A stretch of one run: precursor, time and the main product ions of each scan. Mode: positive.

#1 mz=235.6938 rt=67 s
large (over 10%)	217.0685	207.1167	203.0360	193.0863	191.0875	189.0632	185.0736	179.0383	176.0559	175.0907	161.0613	160.0676	159.1007	157.0477	147.1068	144.1055	138.9883	133.1049	131.1334	117.0473
small (up to 10%)	165.0856	119.1044

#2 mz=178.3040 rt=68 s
large (over 10%)	159.1050	158.9390	157.9501
small (up to 10%)	175.9591	160.8648	159.8760

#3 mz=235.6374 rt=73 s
large (over 10%)	217.0618	207.1201	203.0783	193.0763	191.1205	190.0492	189.0814	185.0498	179.0729	176.1354	175.0912	165.1271	161.1092	159.0947	157.0652	151.0683	149.0521	147.0878	138.9799	131.0855	119.0972	117.1065

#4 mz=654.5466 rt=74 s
large (over 10%)	626.3447	591.0691	541.2830	532.9271	527.2239	441.2311	427.2295	228.1900	214.1164	210.0687	196.1110
small (up to 10%)	637.2421	636.9915	619.0544	590.0034	582.2394	542.2988	529.4926	489.0853	442.1476	332.2719	215.1582

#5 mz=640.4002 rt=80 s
large (over 10%)	612.3234	528.1937	527.2536	427.2267	214.0635	196.1066
small (up to 10%)	624.4603	621.8349	617.0002	613.3039	603.8768	602.9419	599.7931	594.8184	581.4900	580.2576	575.9844	528.3860	445.1108	401.9313	314.1588	197.0347

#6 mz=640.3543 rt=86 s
large (over 10%)	612.1509	603.1963	527.2653	427.2432	414.2036	214.0873	196.1120
small (up to 10%)	612.3262	610.8480	603.7848	594.4114	579.9269	578.6061	576.0542	568.0844	551.3663	492.0543	468.0603	345.2511	214.9629	210.0786	197.0823

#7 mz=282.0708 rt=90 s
large (over 10%)	265.1895	263.2240	247.2005	180.0344	177.2043	153.0152	149.0901	139.1386	109.1285
small (up to 10%)	266.2144	262.9825	262.2017	245.1724	191.1517	183.9343	182.1021	180.9898	179.0237	163.1685	133.0531	125.0440	107.1189

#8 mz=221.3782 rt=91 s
large (over 10%)	206.0161	203.1031	201.1867	175.9908	165.0092	163.0842	158.9439	135.1139	121.9900	118.9529	110.1138	106.9900

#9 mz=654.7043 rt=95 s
large (over 10%)	637.3808	635.9411	635.0883	627.4144	626.3111	615.9878	607.8204	606.9422	574.1125	542.3228	541.2765	528.2984	527.2611	441.2307	441.0152	375.4601	228.1150	214.0967	211.1545	210.0731	197.1641	196.0836

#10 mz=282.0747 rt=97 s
large (over 10%)	265.2145	264.1736	263.1654	262.0813	247.2552	245.2211	190.9733	180.0113	153.0331	149.0835	137.1389	123.0520	121.0823	120.0527	111.0823
small (up to 10%)	248.2415	180.9912	171.0496	167.9975	142.1431	133.1694	114.0186

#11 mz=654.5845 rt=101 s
large (over 10%)	626.1442	609.0056	591.2244	590.2120	542.2091	541.2219	527.2379	500.3342	453.7853	442.0709	441.1883	427.2290	373.0265	342.9281	228.1221	215.1390	214.0716	211.1619	210.0777	197.1022	196.1020
small (up to 10%)	635.6131

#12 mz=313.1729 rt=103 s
large (over 10%)	297.7406	297.0279	296.2524	257.2301	253.9392	253.0362	251.0843	237.2391	123.1366
small (up to 10%)	299.7409	295.1179	294.8767	293.1216	279.9838	269.1725	243.3028	239.1395	178.9633	172.1465	159.1709	151.0335	144.9868

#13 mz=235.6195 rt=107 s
large (over 10%)	207.1258	203.0764	193.0797	191.1452	189.0958	185.0500	176.0913	175.0735	161.0769	159.0727	157.1167	151.1357	147.1258	133.1513	131.1134	119.1175
small (up to 10%)	217.0589	179.0308	165.0432	144.1061	138.9380	123.0085

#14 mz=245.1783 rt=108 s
large (over 10%)	227.1228	226.1150	224.8031	217.0691	215.0370	200.0129	187.0246	186.1494	183.0003	161.0828	143.9860	121.0659	120.0775
small (up to 10%)	227.2696	212.0760	201.0828	199.0137	187.2329	172.1291	166.9595	153.0842	102.0219

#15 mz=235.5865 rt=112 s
large (over 10%)	217.0888	207.1581	203.0788	193.0446	191.0995	189.0975	185.0475	176.1092	175.1150	165.0589	161.0275	159.0656	157.0696	151.1160	147.0554	144.1619	131.0469	117.1097
small (up to 10%)	179.0318	142.0478	141.0098	133.1461

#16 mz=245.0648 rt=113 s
large (over 10%)	227.1061	225.0119	217.0280	187.2310	186.1875	153.0219	129.0532	124.9560	120.0836
small (up to 10%)	243.2416	225.2427	221.8344	215.1646	214.1151	211.0216	200.9907	186.9902	183.0726	171.9589	159.1153	148.1155	109.1148

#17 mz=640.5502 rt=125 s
large (over 10%)	622.2258	619.6838	612.2767	563.6781	527.1959	427.2011	214.0856	197.1136	196.0809	186.1485
small (up to 10%)	622.6348	621.9358	620.8923	618.8035	594.9088	576.8857	548.5546	528.6196	528.1848	314.0545	257.0531	240.9591

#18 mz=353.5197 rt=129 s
large (over 10%)	336.0884	335.1392	334.1559	321.0020	293.0875	287.0176	285.9453	285.0090	216.9252	215.9654	214.9223	165.0201
small (up to 10%)	337.2379	332.1726	321.9594	308.9051	306.0538	296.7374	287.9542	270.0688	249.1156	215.0915

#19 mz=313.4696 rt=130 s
large (over 10%)	297.0995	296.3060	294.0999	172.1356
small (up to 10%)	311.2097	297.9268	297.2804	295.0203	293.7738	285.9597	273.0227	257.1132	253.9412	252.9286	252.0844	250.8175	231.9635	132.9602	125.0465	121.0886	111.0217	104.1158

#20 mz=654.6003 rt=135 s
large (over 10%)	640.2916	637.3228	626.2687	541.3817	527.2844	455.2407	441.2126	314.1259	228.1024	214.1596	211.1411	210.1081	196.1321
small (up to 10%)	636.9410	635.6846	613.7665	608.2989	591.3130	541.1403	445.9642	441.4238	197.0829

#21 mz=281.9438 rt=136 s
large (over 10%)	265.1570	263.1459	247.1999	181.0367	180.0446	163.0585	135.1385	109.0791
small (up to 10%)	262.2687	239.9312	190.2289	183.0732	181.9954	179.1363	176.9858	164.0038	157.0579	152.9973	151.0783	150.1917	149.0567	111.0741

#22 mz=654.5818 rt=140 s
large (over 10%)	637.2941	636.5964	635.4330	628.4315	627.3524	626.0962	619.1251	607.2061	606.8378	592.8978	592.0770	591.3177	542.2963	541.2183	445.0221	441.2986	334.0844	228.0462	215.1606	214.0864	210.1401	196.0581

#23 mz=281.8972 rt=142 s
large (over 10%)	265.1924	263.1729	248.0977	247.1704	245.1895	191.0694	181.0799	180.0531	177.1172	149.0905
small (up to 10%)	261.9833	205.0012	181.9912	170.1414	163.1452	153.0066	151.0919	133.0476	125.0307	120.0321	109.1302	107.0229

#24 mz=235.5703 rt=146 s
large (over 10%)	217.0981	207.1057	203.0825	193.0680	191.1353	189.0794	185.0795	179.0963	176.0918	175.0850	165.0684	161.0912	159.0687	157.0468	151.0416	147.0928	131.0478
small (up to 10%)	144.0890	133.1257	119.1020	117.0804	105.0885

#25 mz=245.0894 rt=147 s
large (over 10%)	226.9246	225.1902	217.0577	215.1092	212.0237	211.0327	208.0216	201.0777	186.2359	168.9401	144.0140	135.0256	120.1104
small (up to 10%)	231.8344	227.1887	225.9327	217.2141	198.9311	161.0333	151.9848	147.0922	130.9905

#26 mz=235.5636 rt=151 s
large (over 10%)	217.0617	207.0863	203.0690	193.1048	191.1047	189.1309	185.0515	179.0251	176.0673	175.0841	161.0515	159.0861	157.0481	151.0831	147.0777	139.0975	133.1077	131.0855	119.0196	117.0676
small (up to 10%)	202.0986	165.1183

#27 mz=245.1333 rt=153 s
large (over 10%)	230.8658	226.7424	226.1248	217.0290	216.2446	215.0814	211.0325	202.0538	187.2153	186.2090	183.1352	182.9305	180.9280	172.2146	172.0707	166.9282	152.1469	146.0842	145.0247	133.1467	131.0842	120.0490

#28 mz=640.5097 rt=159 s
large (over 10%)	528.2394	527.2678	427.2437	426.9550	214.1196	197.1459	196.0896
small (up to 10%)	637.0853	623.0138	612.1752	605.5582	602.8588	593.6945	592.7385	577.9551	577.3389	566.9646	526.9858	471.8868	457.3344	428.2276	186.0958

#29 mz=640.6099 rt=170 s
large (over 10%)	622.6768	612.2070	594.6943	527.2566	427.1736	214.0983	197.1269	196.0826
small (up to 10%)	620.9968	603.8373	592.8148	588.9906	579.2135	579.0237	578.3040	576.7472	528.1907	520.8661	414.2779	314.1162	308.9282	215.0998

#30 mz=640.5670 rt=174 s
large (over 10%)	612.3340	592.9899	528.1365	527.3192	427.1718	314.0522	214.1325	196.0879
small (up to 10%)	621.2115	616.4434	595.8689	594.6580	594.0678	585.2737	575.9601	533.9833	472.9240	445.1235	345.2462	339.7094	197.1046	185.9949

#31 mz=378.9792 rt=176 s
large (over 10%)	362.1664	361.1865	357.7725	356.3109	355.0300	334.0557	309.2239	297.0511	293.1642	281.2190	271.1357	253.2452	252.1561	251.0926	239.1415	199.1461	195.1078	171.1159	159.1078	157.0703	145.0953	141.9733

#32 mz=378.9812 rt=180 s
large (over 10%)	361.9665	361.1648	359.1242	355.8153	355.0472	354.8352	343.1154	333.9965	309.1582	307.2327	295.1974	283.3352	255.1798	254.1078	253.1725	251.1787	236.1500	198.0199	197.0643	195.0586	171.0994	157.0078

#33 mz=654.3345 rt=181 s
large (over 10%)	638.1669	636.6876	632.6477	626.3989	626.2354	606.9235	591.9542	590.0076	588.3066	541.3253	527.2445	314.1584	228.1174	214.0997	210.1319	196.0705	186.0349
small (up to 10%)	619.8896	619.5574	617.9976	442.1848	427.3427

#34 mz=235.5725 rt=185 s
large (over 10%)	217.0712	207.1139	203.0649	193.0449	191.1113	189.1089	185.0698	179.1088	176.0861	175.0690	161.0749	159.0862	157.0533	151.0888	147.0834	144.0250	138.9834	133.1121	131.0770	119.1375	117.0646
small (up to 10%)	135.0566

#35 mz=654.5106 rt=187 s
large (over 10%)	641.1049	626.3824	617.8706	616.9288	610.6632	609.5219	607.0247	591.8151	589.3535	542.2164	541.2816	540.9904	529.7096	527.2527	441.3264	427.2405	398.8381	228.1871	214.0775	211.0845	210.1103	196.1276

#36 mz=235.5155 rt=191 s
large (over 10%)	217.0946	207.1050	203.0668	193.1053	191.1149	189.0976	185.0941	179.1039	176.1087	175.0871	165.0644	159.0927	157.0797	147.0916	144.0816	133.1183	131.0463	119.0941
small (up to 10%)	161.0539	151.0171	135.0532	105.0795

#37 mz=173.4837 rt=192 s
large (over 10%)	155.1459	153.0958	148.9276	131.8338	130.9624	125.0201	113.1445

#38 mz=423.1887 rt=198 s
large (over 10%)	405.3036	404.7130	404.2652	403.8513	386.0100	380.1573	379.1709	362.1610	361.7726	361.1670	360.0093	358.9595	331.2097	314.2460	309.1473	294.3067	290.0544	286.1029	235.1252	234.0788	176.1468	157.0724

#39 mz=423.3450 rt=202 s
large (over 10%)	415.6779	407.0173	405.8993	405.2458	403.9388	392.8774	388.0216	386.8990	385.1145	379.0936	378.0408	377.0741	362.1826	358.8962	335.0409	333.9281	306.1476	304.9594	301.2678	290.1264	288.0216	255.0906

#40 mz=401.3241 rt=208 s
large (over 10%)	383.1314	357.1453	339.0606	314.1440	313.1237	295.0772	251.1066	239.1033	221.0513	215.0811	207.0658	195.1064	189.1381	188.9910	177.0763	171.0017	163.0573	147.0855	145.0073	133.0729
small (up to 10%)	178.0060	146.0764

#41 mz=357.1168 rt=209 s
large (over 10%)	338.0940	337.1172	313.1756	287.0679	269.0965	251.0938	239.1753	216.9351	207.0657	195.0941	189.0521	176.9660	151.0536	145.0211	133.0480
small (up to 10%)	337.4155	329.0222	323.0862	295.0512	202.1469	165.0909	163.0201

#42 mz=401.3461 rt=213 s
large (over 10%)	383.0899	358.1663	357.1106	339.1354	313.2010	313.0482	295.0818	251.0922	239.0822	221.0640	215.0357	207.0462	195.0841	189.0637	177.0669	171.0992	163.0677	147.1130	145.0574	133.0569
small (up to 10%)	357.2808	252.1347

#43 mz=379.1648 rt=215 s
large (over 10%)	362.1976	361.1703	359.2021	354.0353	350.3032	334.0389	315.0139	295.2644	293.2418	254.0815	253.0790	252.1102	226.1241	211.0232	209.0921	197.0945	194.9940	185.0427	171.0444	159.1397	157.0305	142.1115

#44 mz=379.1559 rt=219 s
large (over 10%)	374.3984	362.2821	361.2230	360.1973	354.7401	350.0843	334.1026	333.1210	293.2177	283.2667	279.2150	265.1990	253.1355	251.0759	242.9627	239.0687	213.0961	195.0850	171.1531	160.0623	159.0889	157.1336

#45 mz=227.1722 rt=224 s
large (over 10%)	208.9951	183.0641	167.0573
small (up to 10%)	208.0135	168.0505	165.0026

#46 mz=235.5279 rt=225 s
large (over 10%)	207.0781	203.0826	193.0869	191.1111	189.0787	185.0520	179.0579	176.0963	175.1164	165.0372	161.1021	159.1068	157.1045	151.0878	147.0637	144.0702	131.0620	119.0933
small (up to 10%)	217.2142	202.0519	133.1434	123.1073

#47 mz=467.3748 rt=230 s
large (over 10%)	462.2107	449.2655	448.9604	448.2209	424.1169	423.1584	379.1310	361.1216
small (up to 10%)	453.9595	421.1468	405.1309	391.0845	352.1780	336.0759	333.9231	317.0834	314.7506	269.9907	229.9904	215.0576	155.1096	133.0531

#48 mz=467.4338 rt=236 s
large (over 10%)	448.8618	448.2572	430.0533	427.4596	423.9474	423.1620	405.9795	395.3031	381.0844	379.1375	361.1167	352.9594	302.9281	261.2049	165.0843
small (up to 10%)	450.9912	430.9281	405.0580	333.1156	317.1446	313.0526	256.0216

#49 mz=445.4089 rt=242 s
large (over 10%)	427.2250	402.1906	401.1819	383.1526	357.1756	339.1429	313.1108	295.1216	283.1756	251.1078	239.0436	233.0122	221.0792	215.0681	207.0998	195.0813	190.0484	189.0277	177.0475	170.9982	145.0522	133.0529

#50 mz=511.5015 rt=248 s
large (over 10%)	509.3031	485.4605	468.2415	467.1959	449.2722	448.2405	446.8343	423.1546	410.3030	405.1943	361.2094	283.1470
small (up to 10%)	504.7407	447.1387	431.1469	406.1453	333.2448	317.0215	213.1138

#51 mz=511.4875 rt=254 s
large (over 10%)	493.1502	473.1779	468.3008	467.2132	448.0521	423.2037	361.1154	333.0883	305.0311	261.1976	259.0531
small (up to 10%)	474.3433	469.1778	462.1781	449.2265	421.1689	406.2369	386.1466	379.1436	272.9643	262.2095	216.0531

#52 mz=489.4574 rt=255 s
large (over 10%)	471.1981	445.2178	427.1951	402.2004	401.1743	383.1245	339.1360	327.2956	313.1911	295.1206	283.1630	251.0914	239.1305	233.0299	221.1393	215.0788	206.9514	194.9877	189.0328	177.0545	171.0463	145.0423

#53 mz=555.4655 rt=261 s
large (over 10%)	537.1755	512.2332	511.2110	493.1998	467.2246	423.1577	379.2393	199.0841
small (up to 10%)	492.9594	469.1462	467.3640	449.2935	424.1157	421.2779	421.0533	405.2429	362.1469	361.0638	273.0982	261.0219	259.0220	243.1150

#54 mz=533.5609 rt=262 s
large (over 10%)	515.1909	490.1919	489.1838	445.1613	427.1928	383.1560	357.1910	339.1310	327.2444	321.1800	296.2051	295.1068	283.1285	251.1606	239.0711	221.0851	219.9283	215.0772	207.1563	195.0860	189.0591	177.0580

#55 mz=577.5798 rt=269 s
large (over 10%)	559.1799	534.4484	533.2098	515.1771	489.2566	427.1819	383.1672	357.0861	340.0729	339.1311	328.3166	327.0873	295.1090	283.1014	265.1127	259.1174	250.9674	239.0732	221.0471	215.1375	189.1335	177.0649

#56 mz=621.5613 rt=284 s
large (over 10%)	605.0337	577.2916	559.1248	534.2129	533.2025	517.3970	515.2360	489.1744	489.0162	427.1720	383.1416	339.1398	327.2365	283.1080	265.0951	239.0141	231.9423	221.0513	215.0566	189.0661	188.2406	177.0947

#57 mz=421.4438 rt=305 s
large (over 10%)	411.2032	399.1335	383.1622	377.1927	371.0849	339.1653	327.1652	323.7095	311.0706	283.1151	280.1182	259.1163	258.0780	239.1111	236.0859	214.0475	191.8812	187.0031	177.0208	163.0459	148.1320	133.0895

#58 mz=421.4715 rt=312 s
large (over 10%)	411.1774	405.1681	404.0738	403.1088	402.0941	401.3031	399.1040	389.8373	377.1668	371.2259	328.2236	327.1435	320.0765	309.1370	302.1987	283.0734	239.1409	236.0456	214.0938	192.1274	177.0272	133.1710

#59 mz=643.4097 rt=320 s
large (over 10%)	641.3741	625.0683	624.1902	623.0201	600.2820	599.2505	582.0499	579.0946	557.2007	556.0607	555.1658	511.2279	493.2978	467.1464	465.9103	449.2893	416.0243	391.8344	375.1045	214.0193	197.0217	196.1287

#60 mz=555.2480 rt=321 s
large (over 10%)	538.1110	537.2529	537.0818	536.1920	535.7159	527.9697	518.0793	514.0840	512.1923	511.1789	505.5844	493.1736	491.2180	490.9828	467.0932	462.6820	449.1711	405.1882	375.0190	374.0801	320.1240	317.1186

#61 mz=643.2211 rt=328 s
large (over 10%)	641.2007	626.2556	625.2048	624.9721	624.1150	623.2063	608.0112	599.2317	589.3419	582.1212	581.2209	577.1747	556.1918	555.2510	511.1572	504.0988	503.2990	489.0333	464.7095	386.1280	385.1809	196.1256

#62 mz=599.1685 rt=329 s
large (over 10%)	597.1522	592.2182	582.1215	581.4150	580.1662	557.3680	556.0847	555.2678	537.0928	536.0703	534.9452	521.0640	511.1238	497.1155	449.1027	391.9602	343.0888	342.1076	341.0834	307.0148	306.1304	261.0532

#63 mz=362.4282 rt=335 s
large (over 10%)	345.2207	344.2727	327.2724	326.2789	309.2715	308.2689	300.2922	283.2541	282.2878	264.2822	230.2060	212.1844
small (up to 10%)	342.3144	291.2293	290.2350	270.2285	265.2682	252.2381	242.1920	231.2668	224.1861	213.2088

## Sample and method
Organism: Fungi
Mass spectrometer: amaZon X
Preparation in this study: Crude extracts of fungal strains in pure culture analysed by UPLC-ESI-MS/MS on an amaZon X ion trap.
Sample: material: crude extract of pure fungal culture; method: UPLC-ESI-MS/MS, amaZon X; setting: root endosphere isolate
Data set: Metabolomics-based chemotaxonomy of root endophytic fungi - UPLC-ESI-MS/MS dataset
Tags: Endophytes, Fungi
Repository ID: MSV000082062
